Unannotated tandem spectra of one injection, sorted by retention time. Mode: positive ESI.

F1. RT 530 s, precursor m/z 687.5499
                m/e  Relative intensity
            115.112                  46
            117.091                  22
            173.152                  74
            175.129                  30
            185.134                  22
            226.944                  31
            233.118                  22
            233.170                  21
            265.135                  22
            265.961                  25
            371.240                  32
            401.228                  32
            403.243                  32
            485.354                  40
            667.507                  22
            683.969                  31
            684.497                  46
            684.701                  27
            684.945                  23
            685.445                 100
            685.497                  79
            685.565                  30

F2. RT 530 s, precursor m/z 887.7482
                m/e  Relative intensity
            153.090                  29
            191.109                  26
            226.950                 100
            233.127                  27
            243.944                  31
            265.959                  44
            269.041                  27
            319.191                  42
            365.134                  35
            432.262                  27
            448.276                  29
            573.344                  28
            603.369                  38
            616.370                  31
            629.395                  38
            693.402                  31
            822.887                  29
            828.572                  28
            875.609                  27
            883.615                  35
            884.636                  30
            885.659                  68

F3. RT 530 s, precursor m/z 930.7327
                m/e  Relative intensity
            158.967                  37
            235.139                  30
            287.283                  33
            289.177                  29
            332.179                  32
            333.151                  46
            401.934                  33
            419.284                  30
            421.229                  36
            440.951                  32
            498.903                  30
            605.889                  32
            662.504                  37
            716.586                  41
            740.595                  29
            904.059                  36
            926.286                  35
            926.646                  39
            927.668                  97
            928.657                 100
            928.724                  81
            928.790                  37

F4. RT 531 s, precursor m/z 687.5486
                m/e  Relative intensity
            115.118                  24
            173.156                  22
            185.130                  24
            226.947                  23
            289.226                  18
            387.276                  23
            401.230                  21
            402.233                  32
            403.247                  17
            405.222                  17
            405.252                  17
            485.356                  44
            617.498                  16
            619.431                  18
            621.325                  22
            667.135                  23
            667.464                  16
            683.469                  24
            684.487                  38
            684.535                  24
            685.437                 100
            685.499                  60

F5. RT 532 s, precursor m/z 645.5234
                m/e  Relative intensity
            121.063                  47
            135.003                  37
            164.924                  44
            226.950                  57
            253.024                  37
            315.176                  36
            333.166                 100
            334.169                  52
            335.184                  43
            336.196                  35
            361.201                  46
            386.219                  49
            389.219                  42
            391.242                  34
            574.503                  41
            576.510                  36
            628.100                  52
            641.467                  42
            642.477                  51
            642.749                  35
            643.443                  43
            643.485                  37

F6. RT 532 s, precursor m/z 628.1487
                m/e  Relative intensity
             54.067                  32
            231.133                  27
            236.987                  31
            301.182                  29
            304.212                  29
            307.178                  33
            315.149                  39
            317.188                  43
            327.268                  27
            345.166                  28
            347.233                  39
            348.217                  35
            375.277                  31
            377.310                  31
            563.004                  28
            607.711                  31
            622.447                  34
            624.424                  59
            625.423                  34
            625.472                  56
            625.956                  31
            626.473                 100

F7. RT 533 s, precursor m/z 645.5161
                m/e  Relative intensity
            131.086                  22
            135.126                  21
            164.924                  43
            192.919                  21
            211.094                  28
            226.169                  24
            226.952                  25
            232.915                  29
            233.074                 100
            249.167                  27
            293.256                  21
            333.165                  53
            336.185                  22
            361.204                  28
            386.236                  64
            589.506                  25
            617.377                  22
            641.936                  23
            642.479                  46
            643.441                  50
            643.494                  25
            643.538                  26

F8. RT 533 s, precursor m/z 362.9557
                m/e  Relative intensity
             90.974                  18
             91.053                  22
            158.894                  17
            158.962                 100
            191.062                  15
            193.057                  18
            197.082                  19
            205.931                  18
            226.951                  19
            227.949                  20
            249.117                  15
            277.055                  14
            278.135                  14
            285.137                  15
            303.215                  17
            308.148                  18
            321.149                  15
            333.307                  17
            345.229                  18
            360.895                  14
            361.196                  18
            361.245                  34

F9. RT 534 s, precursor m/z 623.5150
                m/e  Relative intensity
             73.886                  15
             94.091                  15
            106.121                  14
            121.102                  28
            123.122                  14
            131.086                  23
            135.052                  18
            137.132                  15
            157.102                  22
            187.887                  16
            211.093                 100
            215.062                  15
            255.224                  14
            315.176                  16
            379.241                  15
            395.369                  23
            396.362                  23
            485.360                  19
            603.420                  17
            621.426                  19
            621.469                  15
            621.502                  23

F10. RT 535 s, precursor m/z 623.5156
                m/e  Relative intensity
            134.095                  11
            137.140                  11
            145.094                  14
            150.999                  12
            159.119                  16
            164.827                  11
            164.952                  13
            171.115                  11
            187.144                  11
            209.134                  13
            211.094                 100
            212.097                  16
            229.200                  12
            268.260                  11
            311.319                  17
            341.170                  18
            362.943                  11
            371.164                  11
            395.365                  19
            396.374                  13
            409.268                  11
            621.421                  19

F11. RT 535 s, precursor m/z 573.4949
                m/e  Relative intensity
             75.920                  18
            105.068                  14
            163.108                  18
            165.065                  18
            177.166                  15
            184.890                  15
            216.931                  16
            226.954                  15
            251.130                  14
            261.147                 100
            262.152                  20
            264.133                  14
            264.165                  15
            303.219                  14
            329.239                  15
            411.364                  21
            444.265                  14
            570.063                  25
            570.401                  15
            570.737                  28
            571.390                  15
            571.475                  19

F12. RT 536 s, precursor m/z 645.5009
                m/e  Relative intensity
             88.027                  36
            223.097                  21
            225.097                  21
            233.076                 100
            264.159                  22
            271.146                  20
            303.148                  21
            333.172                  26
            359.213                  22
            361.207                  31
            361.247                  45
            389.228                  25
            391.235                  22
            427.250                  20
            485.356                  20
            498.952                  21
            511.359                  20
            575.474                  28
            593.502                  22
            641.454                  21
            643.464                  43
            643.973                  23

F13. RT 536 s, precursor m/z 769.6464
                m/e  Relative intensity
            158.964                  52
            226.951                 100
            227.956                  32
            294.928                  23
            362.923                  39
            371.248                  23
            430.912                  36
            441.666                  24
            485.150                  24
            485.286                  46
            487.313                  28
            513.346                  24
            627.484                  24
            647.922                  24
            686.160                  26
            698.489                  31
            721.407                  26
            744.551                  28
            766.511                  34
            766.618                  27
            767.596                  91
            768.060                  33

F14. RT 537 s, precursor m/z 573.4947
                m/e  Relative intensity
            121.107                   7
            126.060                   6
            129.990                   6
            135.117                   6
            158.101                   6
            159.107                   7
            163.108                   6
            171.113                   8
            197.057                   6
            235.139                   6
            244.124                   6
            261.146                 100
            261.176                  12
            262.149                  12
            289.177                   6
            290.172                   6
            303.208                   6
            411.360                  17
            412.365                  16
            491.310                   7
            570.048                   7
            571.409                  10

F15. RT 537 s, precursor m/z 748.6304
                m/e  Relative intensity
            197.976                  47
            205.087                  46
            226.952                  31
            251.088                  67
            265.138                  31
            304.981                  42
            378.242                  32
            401.237                  40
            654.101                  31
            693.358                  42
            699.990                  33
            709.381                  85
            711.397                  50
            713.991                  32
            744.556                  55
            744.857                  32
            745.553                 100
            745.568                  54
            746.006                  50
            746.537                  78
            746.555                  53
            746.833                  36

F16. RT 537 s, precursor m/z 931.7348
                m/e  Relative intensity
            158.961                  39
            184.890                  20
            226.950                  61
            235.130                  19
            266.987                  21
            326.898                  23
            342.225                  18
            362.923                  42
            401.962                  18
            512.974                  18
            674.071                  21
            767.515                  18
            813.604                  18
            828.533                  23
            830.893                  18
            906.775                  18
            909.568                  19
            927.652                  28
            927.705                  32
            928.303                  18
            928.696                  55
            929.658                 100

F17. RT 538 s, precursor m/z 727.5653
                m/e  Relative intensity
            262.253                 100
            280.265                  38
            417.226                  54
            446.261                  49
            469.284                  36
            546.516                  46
            657.458                  50
            661.456                  42
            686.438                  40
            698.486                  38
            705.829                  49
            706.151                  50
            723.569                  60
            724.501                  42
            724.583                 100
            724.839                  47
            725.159                  70
            725.436                  50
            725.519                 100
            725.578                  53
            725.837                  79
            726.011                  48

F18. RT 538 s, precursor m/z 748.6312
                m/e  Relative intensity
            199.105                  27
            205.091                  30
            226.960                  27
            251.089                 100
            252.111                  31
            275.172                  40
            295.180                  29
            433.235                  29
            514.412                  31
            554.904                  27
            572.453                  27
            681.474                  30
            695.382                  36
            709.375                  47
            713.008                  28
            735.511                  29
            744.540                  55
            744.914                  30
            745.524                  59
            745.589                  28
            746.526                  33
            746.599                  32

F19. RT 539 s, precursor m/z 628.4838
                m/e  Relative intensity
            120.056                  61
            226.948                  73
            226.987                  68
            228.992                  67
            233.155                  57
            252.882                  77
            302.187                  78
            317.171                  90
            317.922                  62
            343.186                  92
            345.203                 100
            361.234                  85
            362.230                  95
            458.348                  68
            545.347                  91
            545.382                  75
            609.404                  86
            609.762                  68
            625.421                  82
            625.478                  59
            626.556                  73
            626.922                  94

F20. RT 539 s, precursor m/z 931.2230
                m/e  Relative intensity
            191.112                  23
            197.974                  22
            226.953                  61
            265.959                  33
            332.114                  25
            363.181                  24
            365.137                  23
            366.188                  23
            379.907                  25
            388.874                  24
            435.265                  35
            467.250                  21
            521.385                  23
            810.612                  24
            867.596                  22
            869.638                  26
            927.646                  34
            927.711                  34
            928.666                  61
            928.717                  42
            929.642                 100
            929.655                  93

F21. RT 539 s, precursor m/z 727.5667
                m/e  Relative intensity
            226.950                  43
            262.249                  61
            362.916                  47
            417.212                  43
            659.484                  56
            685.433                  78
            686.431                  66
            698.491                  58
            699.487                  44
            705.496                  39
            705.815                  50
            706.841                  39
            709.579                  37
            718.062                  38
            723.812                  54
            724.512                  39
            724.575                  92
            724.834                  76
            725.172                 100
            725.502                  80
            725.546                  66
            725.581                  44

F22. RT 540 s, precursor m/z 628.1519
                m/e  Relative intensity
            158.965                  57
            216.956                  51
            218.920                  54
            224.879                  57
            226.952                 100
            255.018                  63
            263.199                  59
            284.811                  53
            306.287                  53
            317.179                  87
            345.200                  71
            361.231                  53
            486.833                  63
            490.042                  54
            523.304                  51
            563.470                  68
            620.034                  52
            624.943                  53
            625.065                  55
            625.468                  99
            626.476                  72
            626.647                  57

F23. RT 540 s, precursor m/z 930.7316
                m/e  Relative intensity
            143.862                  32
            145.100                  28
            265.964                  36
            267.179                  32
            304.994                  35
            336.933                  29
            359.224                  29
            362.928                  28
            381.242                  30
            430.911                  31
            446.762                  31
            465.224                  29
            469.928                  29
            555.167                  32
            615.451                  50
            727.510                  36
            731.235                  28
            778.611                  28
            924.671                  29
            927.676                 100
            928.633                  47
            928.711                  95

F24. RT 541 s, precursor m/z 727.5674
                m/e  Relative intensity
            389.219                  45
            391.923                  52
            436.224                  48
            445.266                  54
            456.842                  46
            609.748                  45
            610.411                  48
            619.392                  46
            661.469                  52
            685.434                  61
            686.449                  68
            687.443                  76
            694.775                  48
            706.529                  44
            723.579                  49
            724.449                  48
            724.570                  71
            724.842                  99
            725.160                 100
            725.515                  99
            725.568                  71
            726.002                  81

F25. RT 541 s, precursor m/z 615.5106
                m/e  Relative intensity
             65.011                  11
            129.984                   9
            226.951                   9
            301.131                  10
            303.157                  10
            304.168                   8
            307.187                  12
            317.173                 100
            317.224                   9
            318.177                  16
            319.179                  14
            324.261                   8
            363.215                   9
            372.187                  10
            372.229                   9
            431.374                   8
            433.326                   9
            480.841                  10
            579.401                   8
            611.925                   9
            612.467                  11
            613.447                  11

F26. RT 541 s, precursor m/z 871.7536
                m/e  Relative intensity
            152.071                  40
            162.051                  39
            196.101                  39
            226.951                 100
            233.115                  45
            265.964                  57
            318.177                  40
            351.069                  42
            357.218                  43
            409.239                  41
            501.322                  40
            526.383                  40
            587.350                  81
            603.410                  43
            615.417                  50
            644.539                  43
            803.217                  40
            868.619                  53
            868.677                  62
            869.594                  68
            869.653                  98
            870.199                  44

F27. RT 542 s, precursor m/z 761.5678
                m/e  Relative intensity
            216.925                  14
            226.948                  21
            231.178                  13
            265.955                  21
            367.205                  14
            487.022                  16
            623.455                  15
            642.103                  16
            692.576                  14
            727.122                  14
            727.505                 100
            728.010                  91
            728.092                  14
            728.509                  68
            729.013                  21
            757.576                  30
            758.544                  35
            758.580                  35
            759.557                  49
            759.858                  15
            760.041                  17
            761.557                  42

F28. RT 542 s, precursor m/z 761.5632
                m/e  Relative intensity
            158.954                   7
            226.951                  16
            227.970                   8
            280.022                   9
            475.301                   8
            559.523                   8
            615.377                   9
            645.490                   9
            686.137                   8
            707.480                   9
            727.508                 100
            728.002                  88
            728.512                  41
            728.578                  10
            729.008                  22
            738.857                   8
            752.934                   9
            757.527                   9
            757.584                  20
            758.584                  20
            759.532                  29
            759.997                   9

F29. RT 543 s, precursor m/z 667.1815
                m/e  Relative intensity
            158.966                  32
            217.081                  18
            226.952                  25
            253.100                  17
            257.140                  17
            311.340                  17
            362.928                  31
            363.936                  17
            383.213                  32
            419.271                  18
            430.903                  18
            467.340                  21
            535.855                  17
            647.468                  18
            661.909                  24
            663.534                  40
            663.968                  21
            664.466                  23
            664.533                  24
            665.398                  23
            665.466                 100
            665.516                  44

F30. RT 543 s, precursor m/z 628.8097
                m/e  Relative intensity
            120.988                  43
            217.090                  43
            219.058                  39
            251.016                  38
            317.173                  54
            345.230                  52
            347.219                  59
            353.925                  44
            361.240                  41
            363.319                  44
            369.239                  40
            391.190                  40
            395.185                  51
            487.311                  41
            545.361                  40
            609.413                  67
            609.762                  54
            610.064                  56
            625.464                  55
            625.478                  72
            625.500                  74
            626.487                 100

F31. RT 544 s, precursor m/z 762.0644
                m/e  Relative intensity
            158.964                   7
            184.070                   6
            226.952                  11
            265.960                   8
            365.138                   7
            521.421                   5
            694.800                   5
            705.825                   6
            726.958                   5
            727.508                 100
            728.007                  79
            728.508                  30
            729.002                  11
            729.496                   8
            758.520                   6
            758.576                   6
            758.850                   6
            759.545                  25
            759.573                  15
            760.521                  11
            760.535                   9
            760.559                   7

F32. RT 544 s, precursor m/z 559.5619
                m/e  Relative intensity
             74.053                  28
            191.032                  35
            233.113                 100
            234.109                  38
            261.116                  37
            261.157                  50
            268.269                  41
            275.162                  77
            291.196                  40
            291.243                  35
            301.807                  31
            305.250                  37
            320.259                  29
            390.353                  37
            453.350                  30
            463.385                  31
            473.304                  33
            501.459                  37
            515.413                  37
            556.704                  42
            557.488                  30
            557.896                  30

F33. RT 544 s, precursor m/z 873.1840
                m/e  Relative intensity
            217.119                  15
            226.950                  80
            265.960                  32
            294.933                  31
            335.205                  15
            362.927                  48
            365.139                  31
            401.939                  23
            430.913                  23
            559.425                  25
            559.522                  23
            566.879                  30
            634.864                  18
            659.456                  15
            867.735                  19
            869.625                  36
            869.644                  42
            870.636                  27
            870.661                  25
            871.581                  45
            871.590                  17
            871.678                 100

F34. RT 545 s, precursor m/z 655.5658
                m/e  Relative intensity
            120.988                  35
            129.982                  81
            189.014                  37
            250.147                  37
            311.929                  38
            331.151                  37
            345.201                  73
            360.710                  48
            370.206                  34
            373.238                  37
            389.132                  36
            397.243                  37
            399.227                  37
            403.246                  41
            431.278                  35
            470.376                  34
            551.391                  40
            553.855                  43
            563.391                  40
            652.428                  40
            653.418                  35
            653.462                 100

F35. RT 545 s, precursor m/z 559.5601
                m/e  Relative intensity
             56.980                  34
            131.089                  39
            136.057                  41
            179.064                  34
            205.159                  59
            211.146                  34
            217.082                  39
            218.091                  59
            218.923                  35
            226.953                 100
            233.117                  75
            234.118                  38
            239.809                  53
            261.145                  33
            282.274                  42
            287.004                  33
            291.190                  40
            315.191                  42
            358.381                  46
            359.251                  41
            402.055                  41
            557.405                  45

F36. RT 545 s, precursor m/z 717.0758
                m/e  Relative intensity
            116.111                  18
            130.979                  14
            173.154                  35
            185.133                  28
            226.951                  26
            231.190                  17
            243.948                  31
            265.967                  20
            283.009                  18
            329.244                  16
            374.043                  15
            405.251                  15
            430.917                  16
            559.012                  18
            712.495                  15
            713.020                  15
            713.543                  70
            713.608                  29
            714.480                  22
            714.551                  50
            715.003                  15
            715.511                 100

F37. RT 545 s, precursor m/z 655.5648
                m/e  Relative intensity
            151.971                  67
            158.964                  78
            159.967                  63
            225.120                  56
            226.955                  91
            249.127                  55
            259.173                  57
            292.202                  70
            304.991                  62
            343.190                  79
            345.208                 100
            361.234                  57
            362.933                  54
            401.248                  66
            432.255                  60
            451.347                  67
            544.369                  55
            621.525                  60
            626.444                  56
            633.491                  63
            652.495                  60
            653.485                  70

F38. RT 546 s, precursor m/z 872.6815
                m/e  Relative intensity
            158.975                  63
            226.955                  86
            227.950                  33
            261.107                  31
            265.966                  43
            283.029                  33
            362.936                  69
            363.189                  35
            401.930                  39
            430.911                  89
            432.904                  32
            469.927                  42
            559.499                  46
            560.508                  38
            566.889                  36
            601.425                  32
            771.615                  36
            810.645                  36
            869.622                 100
            870.042                  31
            870.635                  80
            871.061                  32

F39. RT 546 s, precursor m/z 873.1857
                m/e  Relative intensity
            129.986                  29
            192.015                  30
            226.955                  80
            265.967                  45
            325.028                  30
            362.927                  74
            365.140                  34
            401.937                  38
            430.912                  57
            543.460                  29
            744.780                  30
            775.104                  29
            807.547                  33
            810.604                  47
            811.055                  30
            827.881                  34
            850.926                  31
            865.239                  33
            868.651                  34
            869.647                  56
            870.593                  30
            871.650                 100

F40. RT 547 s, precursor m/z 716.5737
                m/e  Relative intensity
            165.098                  18
            173.157                  75
            214.155                  35
            227.863                  22
            231.197                  21
            304.978                  20
            317.192                  18
            401.225                  42
            406.224                  18
            417.221                  31
            429.282                  35
            430.291                  19
            450.308                  18
            465.250                  19
            537.575                  20
            686.150                  19
            712.497                  23
            712.970                  39
            713.499                  44
            713.556                 100
            714.555                  48
            714.991                  23

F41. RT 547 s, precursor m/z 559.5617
                m/e  Relative intensity
            158.970                  75
            191.025                  69
            218.920                  51
            233.117                  52
            239.101                  64
            263.160                 100
            275.156                  64
            279.162                  67
            281.299                  69
            284.819                  56
            291.146                  64
            336.109                  64
            359.251                  56
            376.466                  74
            504.359                  64
            524.214                  70
            545.874                  70
            550.020                  54
            556.415                  90
            557.373                  64
            557.408                  74
            557.914                  72

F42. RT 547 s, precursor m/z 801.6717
                m/e  Relative intensity
            129.992                  18
            158.964                  60
            170.069                  18
            209.117                  18
            211.149                  19
            216.119                  18
            226.949                  56
            252.984                  20
            291.900                  21
            401.955                  27
            497.310                  17
            503.296                  18
            515.306                  18
            543.364                  23
            545.342                  24
            545.402                  18
            585.439                  18
            633.421                  17
            660.462                  21
            733.524                  33
            781.506                  18
            799.626                 100

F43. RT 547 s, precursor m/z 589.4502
                m/e  Relative intensity
            123.133                  44
            129.989                  44
            151.072                  38
            165.062                  40
            252.868                  37
            261.142                  37
            275.135                  38
            277.168                  38
            303.193                  50
            305.174                  47
            307.305                  48
            330.399                  41
            331.233                  38
            393.039                  42
            449.292                  38
            476.925                  40
            521.432                  42
            525.385                  45
            534.311                  38
            586.455                  48
            587.444                  79
            587.453                 100

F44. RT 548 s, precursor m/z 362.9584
                m/e  Relative intensity
             90.977                  40
            102.125                  36
            109.079                  32
            145.110                  35
            158.964                 100
            167.830                  38
            171.128                  30
            193.099                  36
            195.105                  38
            214.998                  29
            226.947                  76
            227.961                  31
            230.014                  29
            243.096                  37
            273.131                  33
            295.115                  39
            306.204                  40
            309.144                  31
            316.194                  31
            336.178                  32
            341.236                  43
            361.236                  42

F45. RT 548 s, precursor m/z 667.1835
                m/e  Relative intensity
            158.961                  46
            216.944                  31
            225.115                  28
            226.952                 100
            283.262                  59
            301.182                  27
            344.229                  27
            348.251                  27
            559.372                  37
            568.724                  29
            585.515                  27
            596.469                  39
            599.465                  31
            629.972                  27
            636.482                  28
            663.481                  45
            663.805                  27
            664.220                  28
            664.464                  44
            665.484                  63
            665.581                  48
            667.187                  38

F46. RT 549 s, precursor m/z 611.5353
                m/e  Relative intensity
            109.104                  39
            134.999                  39
            157.065                  40
            205.043                  50
            213.101                  43
            224.179                  50
            226.953                  70
            252.073                  37
            330.208                  39
            331.202                  41
            375.205                  48
            397.232                  42
            445.338                  37
            555.472                  37
            569.982                  46
            573.915                  55
            584.467                  38
            589.400                 100
            608.440                  54
            609.421                  54
            609.481                  57
            609.748                  49

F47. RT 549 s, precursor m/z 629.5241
                m/e  Relative intensity
            109.101                  10
            119.091                  10
            141.106                  10
            153.091                  12
            175.045                  10
            191.028                  17
            256.807                  10
            317.173                 100
            318.176                  16
            319.179                  17
            344.210                  11
            347.216                  32
            348.233                  16
            349.261                  11
            559.375                  28
            560.382                  25
            563.421                  12
            604.413                  11
            609.758                  12
            610.293                  14
            626.506                  21
            627.858                  10

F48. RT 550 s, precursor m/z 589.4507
                m/e  Relative intensity
            102.921                  29
            196.940                  27
            197.071                  29
            208.114                  27
            227.835                  29
            275.158                  55
            291.197                  29
            320.865                  30
            329.214                  27
            339.809                  33
            387.073                  40
            404.222                  28
            464.547                  31
            521.442                  35
            523.308                  32
            578.870                  28
            585.689                  37
            586.387                  28
            586.926                  27
            587.420                 100
            587.461                  60
            587.924                  32

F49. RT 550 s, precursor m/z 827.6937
                m/e  Relative intensity
            158.961                  49
            172.157                  36
            226.949                  47
            267.130                  41
            305.136                  32
            319.225                  32
            333.148                  36
            387.315                  30
            499.925                  31
            555.416                  34
            559.380                  30
            627.210                  30
            627.362                  31
            631.490                  30
            728.505                  31
            732.425                  30
            769.596                  31
            778.051                  38
            824.569                  82
            824.591                  48
            824.668                  40
            825.638                 100

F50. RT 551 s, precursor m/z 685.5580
                m/e  Relative intensity
            226.958                   5
            239.123                   9
            245.051                   5
            314.214                   5
            375.222                   7
            401.231                 100
            402.234                  30
            403.247                   7
            429.267                   7
            431.267                   7
            443.348                   5
            545.888                   5
            560.405                   5
            664.498                   7
            667.471                   6
            681.527                   7
            682.530                   6
            683.441                   6
            683.491                  11
            683.582                   5
            683.631                   5
            684.037                   6

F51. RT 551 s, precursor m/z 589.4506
                m/e  Relative intensity
            184.075                  55
            265.136                  45
            265.972                  71
            282.856                  47
            287.163                  44
            292.233                  42
            303.181                  58
            304.974                  41
            309.236                  43
            316.198                  42
            365.124                  44
            385.248                  54
            390.811                  46
            455.425                  43
            521.417                  68
            546.009                  50
            573.959                  50
            586.473                  50
            587.492                 100
            587.540                  66
            587.655                  42
            587.891                  82

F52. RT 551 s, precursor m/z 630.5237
                m/e  Relative intensity
            158.964                  17
            165.172                   9
            226.950                  40
            294.930                  10
            316.874                   8
            317.170                  72
            318.176                  23
            347.219                  11
            365.140                  12
            430.910                  10
            559.111                   8
            563.440                  10
            599.238                   9
            627.454                  15
            627.500                   9
            627.958                  10
            628.099                  69
            628.434                 100
            628.527                  16
            628.762                  73
            628.876                   8
            628.951                   8

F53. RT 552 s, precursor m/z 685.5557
                m/e  Relative intensity
            107.145                   5
            123.080                   6
            129.990                   7
            158.962                   5
            179.115                   5
            226.954                   9
            242.050                   5
            284.302                   5
            297.213                   5
            315.184                   5
            357.252                   5
            373.211                   6
            399.280                   5
            401.140                   5
            401.229                 100
            402.233                  40
            628.102                   5
            667.101                   5
            667.140                   5
            667.458                   5
            681.546                   5
            683.510                   7

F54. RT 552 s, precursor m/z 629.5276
                m/e  Relative intensity
             83.043                   6
            121.107                   6
            166.086                   6
            173.148                   7
            226.954                  11
            252.118                   6
            273.072                   7
            316.102                   7
            317.174                 100
            318.172                  15
            318.234                   7
            319.185                   8
            338.282                   6
            343.207                   7
            347.221                  16
            348.212                   6
            468.408                   6
            559.358                   7
            626.521                  10
            627.432                  11
            627.465                   6
            627.938                   7

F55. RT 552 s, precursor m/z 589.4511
                m/e  Relative intensity
            226.960                  51
            303.198                  52
            313.266                  48
            329.738                  43
            330.214                  45
            330.244                  41
            340.957                  45
            383.081                  38
            384.117                  41
            388.863                  41
            412.375                  43
            442.347                  39
            451.799                  40
            479.068                  47
            489.400                  42
            522.486                  38
            572.220                  48
            586.450                  40
            586.929                  67
            587.408                  48
            587.480                 100
            587.545                  73

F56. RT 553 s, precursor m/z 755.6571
                m/e  Relative intensity
            105.066                  44
            158.972                  28
            163.073                  33
            226.953                 100
            250.246                  34
            265.964                  30
            266.186                  32
            287.199                  30
            352.894                  30
            401.235                  44
            414.227                  30
            445.259                  30
            471.267                  44
            612.408                  29
            617.497                  29
            711.382                  43
            726.015                  29
            727.500                  67
            753.027                  31
            753.538                  38
            753.563                  52
            753.595                  90

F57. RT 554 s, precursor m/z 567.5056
                m/e  Relative intensity
             90.990                  25
            129.996                  22
            158.966                  69
            184.890                  27
            195.072                  34
            226.951                 100
            275.057                  22
            281.312                  26
            282.272                  22
            299.047                  21
            321.824                  22
            339.277                  21
            343.226                  23
            362.927                  30
            369.220                  21
            495.555                  21
            500.390                  21
            505.418                  23
            521.313                  24
            549.359                  22
            563.888                  23
            564.932                  31

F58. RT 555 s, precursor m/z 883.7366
                m/e  Relative intensity
            255.940                  58
            285.070                  60
            294.938                  63
            324.971                  67
            367.003                  57
            384.273                  60
            398.085                  58
            452.281                  56
            465.293                  65
            485.229                  75
            499.254                  60
            516.327                 100
            518.729                  72
            598.409                  61
            599.473                  82
            601.415                  90
            629.403                  84
            863.098                  61
            881.675                  57
            881.689                  69
            881.865                  60
            882.121                  60

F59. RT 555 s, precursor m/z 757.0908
                m/e  Relative intensity
            184.072                  26
            221.017                  18
            226.956                  71
            265.962                  29
            290.186                  17
            365.132                  18
            409.312                  19
            430.910                  23
            431.275                  26
            523.345                  20
            601.415                  18
            689.523                  19
            720.483                  18
            727.506                  33
            728.007                  35
            753.568                  23
            753.607                  34
            754.592                  25
            754.888                  21
            755.038                  23
            755.246                  25
            755.513                 100

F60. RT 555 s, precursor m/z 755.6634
                m/e  Relative intensity
            124.070                  50
            129.992                  51
            197.968                  54
            226.953                  75
            237.000                  63
            265.971                  52
            290.772                  53
            365.137                  57
            386.220                  50
            465.851                  64
            472.298                  50
            488.955                  77
            711.391                  75
            727.562                  65
            729.822                  59
            748.604                  52
            751.556                  68
            751.618                 100
            752.836                  60
            753.021                  74
            753.546                  69
            753.599                  60

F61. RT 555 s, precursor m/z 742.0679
                m/e  Relative intensity
            226.954                 100
            265.964                  81
            266.968                  34
            268.962                  43
            333.958                  34
            359.247                  34
            401.942                  54
            402.938                  38
            469.923                  78
            673.467                  42
            678.498                  42
            686.811                  38
            738.510                  37
            738.590                  41
            739.033                  49
            739.520                  55
            739.540                  43
            739.554                  66
            739.609                  51
            740.511                  49
            740.529                  66
            740.544                  83

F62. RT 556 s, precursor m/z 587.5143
                m/e  Relative intensity
            103.036                  26
            109.106                  25
            158.966                  23
            163.111                  22
            239.110                  23
            246.941                  20
            261.148                 100
            265.116                  30
            303.194                  47
            343.145                  23
            347.239                  20
            447.296                  27

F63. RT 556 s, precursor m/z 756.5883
                m/e  Relative intensity
            226.956                  62
            265.955                  40
            365.138                  40
            401.944                  32
            447.901                  32
            461.295                  31
            485.286                  36
            615.053                  34
            714.379                  29
            725.507                  43
            736.434                  30
            744.849                  29
            752.526                  39
            752.621                  47
            753.517                  32
            753.545                  46
            753.554                  61
            753.576                  73
            753.596                  35
            754.534                  41
            755.035                  38
            756.599                 100

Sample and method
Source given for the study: LapTop
MS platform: maXis
Study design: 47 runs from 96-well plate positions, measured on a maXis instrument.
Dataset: LapTop v2
Accession: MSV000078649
